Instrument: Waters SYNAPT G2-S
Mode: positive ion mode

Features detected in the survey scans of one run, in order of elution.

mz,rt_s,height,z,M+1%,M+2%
249.1821,483,2.0e3,-,-,-
359.2162,483,1.5e3,-,-,-
259.1656,483,1.5e3,-,-,-
112.9669,483,8.4e2,-,-,-
555.2904,483,5.0e2,-,-,-
429.2348,487,1.9e3,-,-,-
387.1754,487,1.5e3,-,-,-
117.9596,487,1.5e3,-,-,-
379.1462,487,1.1e3,-,-,-
343.1298,487,9.0e2,-,-,-
376.2115,491,6.8e2,-,-,-
292.2223,491,6.3e2,-,-,-
815.3745,491,4.6e2,-,-,-
834.3879,496,1.6e3,-,-,-
215.8884,496,6.7e2,-,-,-
116.9720,499,6.1e2,-,-,-
245.2252,504,2.3e3,-,-,-
369.1629,504,1.3e3,-,-,-
143.9805,504,7.3e2,-,-,-
235.1674,508,1.8e3,-,-,-
417.2363,508,7.0e2,-,-,-
243.8831,512,1.0e3,-,-,-
100.5102,512,7.2e2,-,-,-
245.8785,512,4.4e2,-,-,-
282.2773,516,1.5e3,-,-,-
813.4397,516,1.4e3,-,-,-
561.2778,516,1.3e3,-,-,-
102.9545,516,9.9e2,-,-,-
397.3222,516,7.4e2,-,-,-
508.3812,520,1.9e3,-,-,-
219.1734,520,1.5e3,-,-,-
635.2541,520,1.1e3,-,-,-
143.9591,520,7.2e2,-,-,-
105.0697,520,6.2e2,-,-,-
174.0900,520,6.1e2,-,-,-
812.4358,525,1.4e3,-,-,-
155.0098,525,6.2e2,-,-,-
143.0831,525,3.4e2,-,-,-
833.3703,528,2.4e3,1,43,-
620.2839,528,1.3e3,-,-,-
165.9907,528,1.1e3,-,-,-
345.2374,528,3.7e2,-,-,-
393.1632,533,1.7e3,-,-,-
371.1800,533,1.7e3,-,-,-
833.3618,533,1.6e3,1,64,-
349.1992,533,1.5e3,-,-,-
675.3305,533,1.1e3,-,-,-
641.2671,533,5.5e2,-,-,-
327.2496,537,1.6e3,-,-,-
126.9597,537,1.6e3,-,-,-
361.1973,537,6.5e2,-,-,-
361.2344,537,6.3e2,-,-,-
101.9635,537,3.7e2,-,-,-
233.0789,537,3.7e2,-,-,-
367.2430,540,1.7e3,-,-,-
291.2277,540,1.2e3,-,-,-
376.2544,540,1.1e3,-,-,-
475.3022,540,8.8e2,-,-,-
455.3422,540,6.8e2,-,-,-
281.2462,540,6.5e2,-,-,-
473.2634,540,5.0e2,-,-,-
343.2208,545,1.7e3,-,-,-
676.3340,545,6.5e2,-,-,-
815.3736,545,4.1e2,-,-,-
264.2382,545,2.9e2,-,-,-
622.4665,549,2.1e3,1,54,-
619.4334,549,2.0e3,-,-,-
239.0901,549,2.0e3,-,-,-
431.2759,549,1.5e3,-,-,-
350.2558,549,9.9e2,-,-,-
575.4095,549,9.6e2,-,-,-
438.2837,549,8.7e2,-,-,-
531.2636,554,1.2e3,-,-,-
579.3456,554,1.0e3,-,-,-
156.0419,554,6.2e2,-,-,-
333.1495,554,5.6e2,-,-,-
461.2588,554,4.8e2,-,-,-
322.2348,554,4.1e2,-,-,-
303.1023,554,3.4e2,-,-,-
633.4473,557,1.4e3,-,-,-
792.5816,557,4.4e2,-,-,-
133.0634,562,2.0e3,-,-,-
351.2499,562,1.6e3,-,-,-
496.3306,562,8.3e2,-,-,-
545.3987,562,8.2e2,-,-,-
697.3145,562,5.4e2,-,-,-
373.1184,566,2.0e3,-,-,-
335.2179,566,1.2e3,-,-,-
182.0570,566,1.0e3,-,-,-
527.1537,566,1.0e3,-,-,-
391.2785,566,9.5e2,-,-,-
635.4122,566,8.7e2,-,-,-
267.1325,566,5.6e2,-,-,-
801.3585,566,5.3e2,-,-,-
398.2376,566,5.0e2,-,-,-
152.0585,566,5.0e2,-,-,-
149.0820,566,4.6e2,-,-,-
453.2727,566,3.5e2,-,-,-
561.3634,566,3.4e2,-,-,-
144.0808,566,3.2e2,-,-,-
